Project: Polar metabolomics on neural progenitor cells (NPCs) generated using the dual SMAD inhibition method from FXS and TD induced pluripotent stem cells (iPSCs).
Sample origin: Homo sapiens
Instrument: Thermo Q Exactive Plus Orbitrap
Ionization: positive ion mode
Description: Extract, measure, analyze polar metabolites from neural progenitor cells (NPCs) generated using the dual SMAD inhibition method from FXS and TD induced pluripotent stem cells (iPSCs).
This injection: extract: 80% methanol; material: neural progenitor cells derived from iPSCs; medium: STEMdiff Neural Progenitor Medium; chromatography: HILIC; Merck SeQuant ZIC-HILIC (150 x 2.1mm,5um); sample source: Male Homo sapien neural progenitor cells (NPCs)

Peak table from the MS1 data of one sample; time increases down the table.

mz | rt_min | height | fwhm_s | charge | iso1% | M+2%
185.154 | 12.49 | 4.2e4 | 9 | - | - | -
486.000 | 12.52 | 7.5e4 | 19 | - | - | -
122.060 | 12.52 | 5.5e4 | 56 | - | - | -
366.040 | 12.54 | 5.7e5 | 17 | 1 | 15 | -
464.019 | 12.54 | 1.2e5 | 17 | - | - | -
365.105 | 12.54 | 7.2e4 | 86 | - | - | -
490.151 | 12.56 | 1.1e5 | 13 | - | - | -
322.097 | 12.56 | 1.0e5 | 10 | - | - | -
388.181 | 12.56 | 6.6e4 | 11 | - | - | -
212.106 | 12.56 | 6.3e4 | 10 | - | - | -
190.050 | 12.56 | 6.0e4 | 150 | - | - | -
512.133 | 12.56 | 5.9e4 | 13 | - | - | -
492.182 | 12.56 | 5.7e4 | 6 | - | - | -
194.154 | 12.56 | 5.4e4 | 82 | - | - | -
221.149 | 12.56 | 3.8e4 | 7 | - | - | -
687.111 | 12.59 | 3.7e5 | 10 | 1 | 29 | -
258.061 | 12.59 | 3.0e5 | 11 | - | - | -
212.055 | 12.59 | 2.9e5 | 10 | - | - | -
173.128 | 12.59 | 2.2e5 | 19 | - | - | -
388.022 | 12.59 | 1.3e5 | 17 | - | - | -
105.070 | 12.59 | 6.7e4 | 162 | - | - | -
123.081 | 12.59 | 6.0e4 | 184 | - | - | -
168.138 | 12.59 | 6.0e4 | 184 | - | - | -
186.008 | 12.59 | 4.7e4 | 24 | - | - | -
150.066 | 12.59 | 4.5e4 | 56 | - | - | -
135.067 | 12.59 | 4.0e4 | 13 | - | - | -
90.092 | 12.61 | 6.1e5 | 171 | - | - | -
276.071 | 12.61 | 5.9e5 | 10 | 1 | 11 | -
129.102 | 12.61 | 5.8e5 | 23 | - | - | -
286.056 | 12.61 | 4.9e5 | 10 | 1 | 18 | -
194.045 | 12.61 | 3.5e5 | 10 | - | - | -
385.072 | 12.61 | 3.1e5 | 14 | 1 | 22 | -
555.147 | 12.61 | 1.7e5 | 11 | - | - | -
251.135 | 12.61 | 1.1e5 | 23 | - | - | -
442.023 | 12.61 | 1.1e5 | 14 | - | - | -
240.050 | 12.61 | 1.0e5 | 11 | - | - | -
464.004 | 12.61 | 8.9e4 | 17 | - | - | -
425.140 | 12.61 | 8.5e4 | 7 | - | - | -
709.092 | 12.61 | 7.8e4 | 9 | - | - | -
257.153 | 12.61 | 6.3e4 | 30 | - | - | -
309.094 | 12.61 | 5.4e4 | 19 | - | - | -
201.123 | 12.61 | 5.4e4 | 34 | - | - | -
492.140 | 12.61 | 5.3e4 | 7 | - | - | -
114.128 | 12.61 | 4.8e4 | 20 | - | - | -
423.032 | 12.61 | 4.8e4 | 10 | - | - | -
152.107 | 12.61 | 4.5e4 | 42 | - | - | -
407.054 | 12.64 | 1.4e5 | 17 | - | - | -
401.050 | 12.64 | 8.1e4 | 11 | - | - | -
82.066 | 12.64 | 6.9e4 | 23 | - | - | -
214.099 | 12.64 | 6.8e4 | 39 | - | - | -
422.036 | 12.64 | 6.7e4 | 9 | - | - | -
150.027 | 12.64 | 6.7e4 | 62 | - | - | -
213.094 | 12.64 | 5.1e4 | 10 | - | - | -
267.159 | 12.64 | 5.1e4 | 40 | - | - | -
198.124 | 12.64 | 4.7e4 | 56 | - | - | -
147.107 | 12.66 | 1.3e5 | 16 | - | - | -
147.056 | 12.66 | 4.9e4 | 19 | - | - | -
191.093 | 12.66 | 4.3e4 | 20 | - | - | -
389.345 | 12.66 | 4.0e4 | 16 | - | - | -
148.110 | 12.68 | 1.6e5 | 17 | - | - | -
147.119 | 12.68 | 1.2e5 | 14 | - | - | -
382.014 | 12.68 | 8.1e4 | 14 | - | - | -
130.091 | 12.68 | 7.8e4 | 14 | - | - | -
207.138 | 12.68 | 5.6e4 | 9 | - | - | -
148.119 | 12.68 | 5.1e4 | 10 | - | - | -
97.065 | 12.68 | 5.0e4 | 26 | - | - | -
121.101 | 12.68 | 4.6e4 | 20 | - | - | -
124.053 | 12.68 | 4.3e4 | 33 | - | - | -
358.200 | 12.71 | 2.1e5 | 19 | - | - | -
210.109 | 12.71 | 1.4e5 | 27 | - | - | -
147.119 | 12.71 | 1.2e5 | 17 | - | - | -
212.106 | 12.71 | 6.3e4 | 19 | - | - | -
172.146 | 12.71 | 5.6e4 | 182 | - | - | -
188.128 | 12.71 | 5.5e4 | 21 | - | - | -
143.118 | 12.71 | 5.4e4 | 73 | - | - | -
225.196 | 12.71 | 5.1e4 | 161 | - | - | -
186.149 | 12.71 | 4.8e4 | 60 | - | - | -
101.108 | 12.73 | 1.4e5 | 34 | - | - | -
267.059 | 12.73 | 1.1e5 | 21 | - | - | -
250.051 | 12.73 | 8.7e4 | 32 | - | - | -
167.118 | 12.73 | 5.7e4 | 26 | - | - | -
200.128 | 12.73 | 5.6e4 | 29 | - | - | -
226.086 | 12.73 | 5.1e4 | 17 | - | - | -
121.076 | 12.73 | 4.8e4 | 81 | - | - | -
303.214 | 12.76 | 6.0e4 | 6 | - | - | -
363.046 | 12.76 | 4.7e4 | 11 | - | - | -
365.035 | 12.76 | 4.6e4 | 9 | - | - | -
95.050 | 12.76 | 4.0e4 | 19 | - | - | -
191.077 | 12.78 | 4.1e5 | 17 | - | - | -
209.075 | 12.78 | 1.7e5 | 16 | - | - | -
231.069 | 12.78 | 8.7e4 | 16 | - | - | -
289.053 | 12.78 | 8.4e4 | 16 | - | - | -
311.035 | 12.78 | 7.0e4 | 11 | - | - | -
158.922 | 12.78 | 5.1e4 | 17 | - | - | -
160.181 | 12.78 | 5.0e4 | 11 | - | - | -
238.180 | 12.78 | 4.3e4 | 30 | - | - | -
140.071 | 12.78 | 4.0e4 | 17 | - | - | -
196.118 | 12.78 | 3.9e4 | 17 | - | - | -
169.095 | 12.80 | 4.4e5 | 19 | - | - | -
268.212 | 12.80 | 8.4e4 | 10 | - | - | -
289.041 | 12.80 | 8.0e4 | 19 | - | - | -
249.067 | 12.80 | 6.3e4 | 14 | - | - | -
223.154 | 12.80 | 4.9e4 | 19 | - | - | -
269.247 | 12.80 | 4.0e4 | 10 | - | - | -
186.008 | 12.80 | 3.7e4 | 13 | - | - | -
187.108 | 12.83 | 5.9e4 | 129 | - | - | -
142.026 | 12.83 | 5.1e4 | 11 | - | - | -
300.891 | 12.85 | 6.5e4 | 99 | - | - | -
197.153 | 12.85 | 5.1e4 | 30 | - | - | -
115.050 | 12.85 | 3.9e4 | 11 | - | - | -
228.196 | 12.85 | 3.9e4 | 20 | - | - | -
714.725 | 12.88 | 9.0e4 | 9 | - | - | -
183.975 | 12.88 | 5.8e4 | 11 | - | - | -
303.921 | 12.88 | 5.4e4 | 9 | - | - | -
88.096 | 12.88 | 4.3e4 | 26 | - | - | -
300.983 | 12.90 | 6.7e4 | 20 | - | - | -
127.050 | 12.90 | 4.4e4 | 21 | - | - | -
213.148 | 12.90 | 4.3e4 | 24 | - | - | -
101.035 | 12.90 | 4.0e4 | 13 | - | - | -
171.157 | 12.90 | 4.0e4 | 14 | - | - | -
262.907 | 12.92 | 1.2e5 | 19 | - | - | -
222.920 | 12.92 | 7.1e4 | 24 | - | - | -
417.377 | 12.92 | 5.5e4 | 59 | - | - | -
99.067 | 12.92 | 5.1e4 | 26 | - | - | -
150.066 | 12.92 | 5.0e4 | 23 | - | - | -
119.040 | 12.92 | 4.8e4 | 34 | - | - | -
186.222 | 12.92 | 4.6e4 | 14 | - | - | -
297.960 | 12.92 | 4.5e4 | 16 | - | - | -
74.099 | 12.95 | 5.5e4 | 14 | - | - | -
137.984 | 12.95 | 5.4e4 | 13 | - | - | -
181.097 | 12.95 | 4.5e4 | 17 | - | - | -
222.149 | 12.95 | 4.5e4 | 17 | - | - | -
308.218 | 12.97 | 1.2e5 | 44 | - | - | -
284.961 | 12.97 | 7.4e4 | 98 | - | - | -
114.128 | 12.97 | 5.1e4 | 9 | - | - | -
138.103 | 12.97 | 5.0e4 | 162 | - | - | -
215.223 | 12.97 | 5.0e4 | 16 | - | - | -
196.126 | 12.97 | 3.6e4 | 9 | - | - | -
131.089 | 12.99 | 9.8e4 | 7 | - | - | -
186.912 | 12.99 | 5.6e4 | 17 | - | - | -
138.091 | 12.99 | 5.4e4 | 116 | - | - | -
154.123 | 12.99 | 5.2e4 | 93 | - | - | -
144.077 | 12.99 | 4.0e4 | 26 | - | - | -
175.142 | 13.02 | 2.6e5 | 13 | - | - | -
105.034 | 13.02 | 5.8e4 | 157 | - | - | -
165.091 | 13.02 | 5.5e4 | 30 | - | - | -
165.077 | 13.02 | 5.1e4 | 23 | - | - | -
184.133 | 13.02 | 4.7e4 | 14 | - | - | -
166.123 | 13.02 | 3.7e4 | 11 | - | - | -
175.094 | 13.04 | 1.4e5 | 30 | - | - | -
295.065 | 13.04 | 8.0e4 | 24 | - | - | -
253.096 | 13.04 | 7.8e4 | 27 | - | - | -
239.116 | 13.04 | 5.6e4 | 13 | - | - | -
246.170 | 13.04 | 4.3e4 | 14 | - | - | -
193.143 | 13.04 | 3.9e4 | 14 | - | - | -
179.090 | 13.07 | 1.7e5 | 24 | - | - | -
175.136 | 13.07 | 1.3e5 | 7 | - | - | -
313.075 | 13.07 | 5.8e4 | 11 | - | - | -
371.200 | 13.07 | 5.7e4 | 14 | - | - | -
156.150 | 13.07 | 5.6e4 | 198 | - | - | -
297.242 | 13.07 | 4.6e4 | 69 | - | - | -
219.083 | 13.09 | 5.2e5 | 23 | 1 | 9 | -
317.059 | 13.09 | 2.1e5 | 24 | - | - | -
295.078 | 13.09 | 1.5e5 | 27 | - | - | -
235.057 | 13.09 | 1.1e5 | 19 | - | - | -
187.181 | 13.09 | 7.1e4 | 227 | - | - | -
199.108 | 13.09 | 6.1e4 | 106 | - | - | -
391.052 | 13.09 | 5.4e4 | 14 | - | - | -
131.129 | 13.09 | 5.0e4 | 26 | - | - | -
127.075 | 13.09 | 4.8e4 | 14 | - | - | -
164.107 | 13.09 | 4.6e4 | 26 | - | - | -
213.094 | 13.09 | 4.1e4 | 11 | - | - | -
386.206 | 13.11 | 5.4e5 | 17 | - | - | -
371.212 | 13.11 | 3.3e5 | 14 | - | - | -
176.251 | 13.11 | 1.3e5 | 14 | - | - | -
173.998 | 13.11 | 1.2e5 | 20 | - | - | -
70.066 | 13.11 | 1.2e5 | 31 | - | - | -
201.135 | 13.11 | 1.0e5 | 19 | - | - | -
254.092 | 13.11 | 8.4e4 | 24 | - | - | -
114.103 | 13.11 | 8.2e4 | 24 | - | - | -
111.044 | 13.11 | 5.4e4 | 30 | - | - | -
349.230 | 13.14 | 4.1e5 | 14 | 1 | 14 | -
238.115 | 13.14 | 3.4e5 | 30 | - | - | -
317.047 | 13.14 | 1.4e5 | 24 | - | - | -
157.108 | 13.14 | 1.4e5 | 29 | - | - | -
393.194 | 13.14 | 7.7e4 | 17 | - | - | -
339.029 | 13.14 | 7.0e4 | 17 | - | - | -
277.073 | 13.14 | 5.9e4 | 26 | - | - | -
240.112 | 13.14 | 5.7e4 | 17 | - | - | -
393.041 | 13.14 | 4.0e4 | 7 | - | - | -
383.217 | 13.14 | 3.8e4 | 23 | - | - | -
175.131 | 13.16 | 1.8e5 | 29 | - | - | -
237.081 | 13.16 | 1.8e5 | 30 | - | - | -
198.104 | 13.16 | 1.7e5 | 23 | - | - | -
175.104 | 13.16 | 1.0e5 | 26 | - | - | -
259.075 | 13.16 | 8.0e4 | 30 | - | - | -
373.055 | 13.16 | 6.9e4 | 24 | - | - | -
131.101 | 13.16 | 6.7e4 | 10 | - | - | -
124.112 | 13.16 | 5.8e4 | 7 | - | - | -
236.164 | 13.16 | 5.2e4 | 29 | - | - | -
150.103 | 13.16 | 5.0e4 | 19 | - | - | -
115.076 | 13.16 | 5.0e4 | 11 | - | - | -
197.096 | 13.16 | 4.9e4 | 10 | - | - | -
180.074 | 13.16 | 4.8e4 | 16 | - | - | -
362.211 | 13.16 | 4.3e4 | 26 | - | - | -
275.175 | 13.16 | 4.2e4 | 17 | - | - | -
175.129 | 13.18 | 2.3e5 | 31 | - | - | -
387.210 | 13.18 | 1.1e5 | 14 | - | - | -
175.193 | 13.18 | 1.1e5 | 23 | - | - | -
122.097 | 13.18 | 7.1e4 | 56 | - | - | -
448.290 | 13.18 | 6.0e4 | 82 | - | - | -
190.050 | 13.18 | 5.8e4 | 29 | - | - | -
160.181 | 13.18 | 4.7e4 | 10 | - | - | -
159.109 | 13.18 | 4.5e4 | 20 | - | - | -
302.196 | 13.18 | 4.4e4 | 13 | - | - | -
239.106 | 13.18 | 3.7e4 | 14 | - | - | -
213.075 | 13.21 | 1.6e5 | 24 | - | - | -
215.154 | 13.21 | 9.8e4 | 24 | - | - | -
70.065 | 13.21 | 8.0e4 | 26 | - | - | -
143.118 | 13.21 | 5.7e4 | 7 | - | - | -
139.050 | 13.21 | 5.3e4 | 86 | - | - | -
127.123 | 13.21 | 5.2e4 | 16 | - | - | -
157.145 | 13.21 | 5.1e4 | 19 | - | - | -
236.149 | 13.21 | 4.9e4 | 40 | - | - | -
339.041 | 13.23 | 7.5e4 | 27 | - | - | -
173.999 | 13.23 | 7.4e4 | 26 | - | - | -
241.064 | 13.23 | 6.8e4 | 24 | - | - | -
169.122 | 13.23 | 6.5e4 | 138 | - | - | -
373.322 | 13.23 | 3.2e4 | 9 | - | - | -
165.077 | 13.26 | 6.1e4 | 19 | - | - | -
96.056 | 13.26 | 5.6e4 | 106 | - | - | -
175.195 | 13.28 | 6.8e4 | 13 | - | - | -
151.075 | 13.28 | 4.3e4 | 26 | - | - | -
256.263 | 13.28 | 3.6e4 | 13 | - | - | -
114.128 | 13.30 | 6.0e4 | 20 | - | - | -
209.154 | 13.30 | 5.6e4 | 181 | - | - | -
138.102 | 13.30 | 5.6e4 | 9 | - | - | -
208.170 | 13.30 | 4.9e4 | 56 | - | - | -
238.180 | 13.30 | 4.9e4 | 32 | - | - | -
186.149 | 13.30 | 4.9e4 | 20 | - | - | -
152.107 | 13.30 | 4.8e4 | 20 | - | - | -
137.096 | 13.30 | 4.6e4 | 10 | - | - | -
164.070 | 13.30 | 4.1e4 | 23 | - | - | -
380.241 | 13.33 | 8.5e4 | 310 | - | - | -
251.070 | 13.33 | 5.0e4 | 14 | - | - | -
188.092 | 13.33 | 4.2e4 | 11 | - | - | -
106.087 | 13.35 | 5.8e4 | 194 | - | - | -
158.922 | 13.38 | 4.8e4 | 59 | - | - | -
178.097 | 13.40 | 5.1e4 | 13 | - | - | -
197.128 | 13.40 | 4.9e4 | 45 | - | - | -
190.126 | 13.40 | 4.4e4 | 21 | - | - | -
97.085 | 13.40 | 4.3e4 | 53 | - | - | -
186.222 | 13.40 | 4.2e4 | 13 | - | - | -
140.071 | 13.40 | 3.5e4 | 11 | - | - | -
217.950 | 13.42 | 8.4e4 | 125 | - | - | -
151.112 | 13.42 | 4.8e4 | 14 | - | - | -
120.102 | 13.42 | 4.6e4 | 45 | - | - | -
133.086 | 13.42 | 3.9e4 | 13 | - | - | -
191.092 | 13.42 | 3.8e4 | 19 | - | - | -
125.096 | 13.47 | 4.9e4 | 16 | - | - | -
183.974 | 13.47 | 4.8e4 | 27 | - | - | -
223.154 | 13.47 | 4.7e4 | 23 | - | - | -
88.095 | 13.47 | 4.6e4 | 9 | - | - | -
171.157 | 13.47 | 4.3e4 | 53 | - | - | -
196.126 | 13.47 | 4.2e4 | 11 | - | - | -
211.169 | 13.47 | 3.8e4 | 19 | - | - | -
182.092 | 13.47 | 3.8e4 | 11 | - | - | -
198.124 | 13.47 | 3.7e4 | 32 | - | - | -
173.996 | 13.47 | 3.6e4 | 13 | - | - | -
145.170 | 13.47 | 3.6e4 | 10 | - | - | -
160.181 | 13.49 | 5.4e4 | 49 | - | - | -
202.922 | 13.52 | 4.0e4 | 13 | - | - | -
167.081 | 13.54 | 4.5e4 | 16 | - | - | -
340.884 | 13.54 | 4.4e4 | 26 | - | - | -
166.123 | 13.54 | 4.0e4 | 17 | - | - | -
75.064 | 13.54 | 3.4e4 | 9 | - | - | -
70.066 | 13.57 | 7.2e4 | 7 | - | - | -
91.030 | 13.57 | 5.3e4 | 98 | - | - | -
389.345 | 13.57 | 4.1e4 | 50 | - | - | -
194.125 | 13.57 | 3.4e4 | 11 | - | - | -
303.921 | 13.59 | 6.0e4 | 98 | - | - | -
300.983 | 13.59 | 5.0e4 | 85 | - | - | -
187.097 | 13.59 | 4.3e4 | 22 | - | - | -
204.123 | 13.59 | 4.0e4 | 19 | - | - | -
178.097 | 13.59 | 3.5e4 | 9 | - | - | -
157.108 | 13.61 | 6.3e4 | 16 | - | - | -
142.061 | 13.61 | 4.3e4 | 40 | - | - | -
296.926 | 13.61 | 3.2e4 | 22 | - | - | -
151.112 | 13.64 | 3.5e4 | 9 | - | - | -
144.077 | 13.66 | 6.7e4 | 189 | - | - | -
123.117 | 13.66 | 3.7e4 | 47 | - | - | -
213.112 | 13.69 | 3.8e4 | 13 | - | - | -
196.126 | 13.69 | 3.4e4 | 14 | - | - | -
99.067 | 13.71 | 4.4e4 | 9 | - | - | -
137.107 | 13.71 | 3.7e4 | 16 | - | - | -
115.054 | 13.73 | 5.5e4 | 145 | - | - | -
171.138 | 13.73 | 4.6e4 | 53 | - | - | -
137.096 | 13.73 | 3.3e4 | 10 | - | - | -
252.163 | 13.76 | 5.1e4 | 19 | - | - | -
194.154 | 13.76 | 4.6e4 | 92 | - | - | -
325.143 | 13.76 | 3.9e4 | 58 | - | - | -
165.070 | 13.78 | 5.3e4 | 99 | - | - | -
190.050 | 13.78 | 4.9e4 | 19 | - | - | -
82.066 | 13.78 | 4.5e4 | 24 | - | - | -
242.999 | 13.81 | 6.2e4 | 173 | - | - | -
211.169 | 13.81 | 3.8e4 | 30 | - | - | -
179.990 | 13.81 | 3.2e4 | 17 | - | - | -
268.211 | 13.83 | 6.0e4 | 11 | - | - | -
150.103 | 13.83 | 4.7e4 | 37 | - | - | -
155.982 | 13.83 | 3.9e4 | 22 | - | - | -
145.122 | 13.83 | 3.3e4 | 9 | - | - | -
417.376 | 13.85 | 4.0e4 | 13 | - | - | -
256.263 | 13.85 | 3.6e4 | 10 | - | - | -
340.884 | 13.85 | 3.5e4 | 10 | - | - | -
205.004 | 13.88 | 5.7e4 | 157 | - | - | -
166.123 | 13.88 | 5.2e4 | 69 | - | - | -
383.217 | 13.88 | 3.4e4 | 16 | - | - | -
115.076 | 13.88 | 3.2e4 | 9 | - | - | -
255.232 | 13.90 | 4.3e4 | 16 | - | - | -
257.967 | 13.90 | 3.8e4 | 16 | - | - | -
285.200 | 13.90 | 3.6e4 | 17 | - | - | -
130.123 | 13.93 | 5.0e4 | 85 | - | - | -
302.966 | 13.93 | 4.9e4 | 62 | - | - | -
83.050 | 13.93 | 4.8e4 | 30 | - | - | -
222.149 | 13.93 | 4.2e4 | 12 | - | - | -
99.067 | 13.93 | 4.1e4 | 12 | - | - | -
133.086 | 13.93 | 4.0e4 | 20 | - | - | -
204.123 | 13.93 | 3.6e4 | 50 | - | - | -
227.164 | 13.93 | 3.6e4 | 22 | - | - | -
133.076 | 13.93 | 3.0e4 | 12 | - | - | -
175.125 | 13.95 | 5.6e4 | 17 | - | - | -
202.144 | 13.95 | 3.8e4 | 36 | - | - | -
209.117 | 13.95 | 3.0e4 | 9 | - | - | -
278.211 | 13.97 | 3.4e4 | 10 | - | - | -
225.196 | 14.00 | 6.1e4 | 159 | - | - | -
218.139 | 14.00 | 4.4e4 | 7 | - | - | -
193.108 | 14.00 | 4.3e4 | 17 | - | - | -
244.033 | 14.00 | 3.2e4 | 14 | - | - | -
108.081 | 14.00 | 3.1e4 | 9 | - | - | -
153.066 | 14.02 | 4.9e4 | 50 | - | - | -
226.904 | 14.02 | 4.1e4 | 13 | - | - | -
183.138 | 14.02 | 4.0e4 | 12 | - | - | -
137.096 | 14.02 | 3.2e4 | 16 | - | - | -
127.123 | 14.05 | 4.2e4 | 19 | - | - | -
125.096 | 14.05 | 3.6e4 | 20 | - | - | -
171.157 | 14.07 | 4.4e4 | 19 | - | - | -
246.170 | 14.07 | 3.4e4 | 14 | - | - | -
201.973 | 14.09 | 1.8e5 | 171 | - | - | -
239.932 | 14.09 | 4.8e4 | 10 | - | - | -
124.112 | 14.09 | 4.6e4 | 43 | - | - | -
275.175 | 14.09 | 4.0e4 | 30 | - | - | -
186.222 | 14.09 | 3.9e4 | 29 | - | - | -
169.097 | 14.12 | 4.9e4 | 53 | - | - | -
183.975 | 14.12 | 4.7e4 | 42 | - | - | -
296.926 | 14.12 | 3.2e4 | 10 | - | - | -
239.106 | 14.14 | 1.2e5 | 14 | - | - | -
268.212 | 14.14 | 9.8e4 | 10 | - | - | -
215.154 | 14.14 | 6.8e4 | 22 | - | - | -
244.902 | 14.14 | 4.7e4 | 62 | - | - | -
182.009 | 14.14 | 3.5e4 | 10 | - | - | -
199.097 | 14.14 | 2.8e4 | 12 | - | - | -
137.107 | 14.17 | 4.6e4 | 23 | - | - | -
213.148 | 14.17 | 4.5e4 | 52 | - | - | -
95.050 | 14.17 | 4.3e4 | 56 | - | - | -
302.196 | 14.17 | 3.9e4 | 36 | - | - | -
190.126 | 14.19 | 3.7e4 | 19 | - | - | -
142.098 | 14.19 | 3.0e4 | 9 | - | - | -
196.118 | 14.21 | 5.3e4 | 180 | - | - | -
222.149 | 14.21 | 3.8e4 | 23 | - | - | -
238.167 | 14.21 | 3.8e4 | 19 | - | - | -
213.185 | 14.24 | 5.6e4 | 126 | - | - | -
238.180 | 14.24 | 4.7e4 | 42 | - | - | -
226.180 | 14.24 | 4.4e4 | 69 | - | - | -
208.170 | 14.24 | 4.2e4 | 24 | - | - | -
198.124 | 14.24 | 4.1e4 | 10 | - | - | -
151.112 | 14.24 | 4.1e4 | 23 | - | - | -
99.067 | 14.24 | 4.0e4 | 12 | - | - | -
448.290 | 14.26 | 4.5e4 | 27 | - | - | -
196.126 | 14.26 | 4.4e4 | 99 | - | - | -
140.071 | 14.26 | 3.9e4 | 37 | - | - | -
273.960 | 14.26 | 3.6e4 | 22 | - | - | -
227.127 | 14.26 | 3.4e4 | 29 | - | - | -
151.075 | 14.26 | 3.0e4 | 13 | - | - | -
169.086 | 14.31 | 5.2e4 | 185 | - | - | -
228.196 | 14.31 | 3.3e4 | 22 | - | - | -
132.077 | 14.33 | 1.1e5 | 7 | - | - | -
236.149 | 14.33 | 4.5e4 | 58 | - | - | -
246.170 | 14.33 | 4.4e4 | 35 | - | - | -
251.070 | 14.33 | 4.2e4 | 52 | - | - | -
254.175 | 14.33 | 3.8e4 | 14 | - | - | -
153.066 | 14.33 | 3.8e4 | 20 | - | - | -
165.102 | 14.33 | 3.6e4 | 16 | - | - | -
277.179 | 14.33 | 3.4e4 | 13 | - | - | -
176.093 | 14.33 | 3.4e4 | 6 | - | - | -
97.085 | 14.33 | 3.0e4 | 9 | - | - | -
135.067 | 14.36 | 4.4e4 | 53 | - | - | -
179.990 | 14.36 | 3.4e4 | 13 | - | - | -
219.185 | 14.38 | 4.0e4 | 14 | - | - | -
124.004 | 14.38 | 3.9e4 | 14 | - | - | -
378.901 | 14.38 | 3.6e4 | 9 | - | - | -
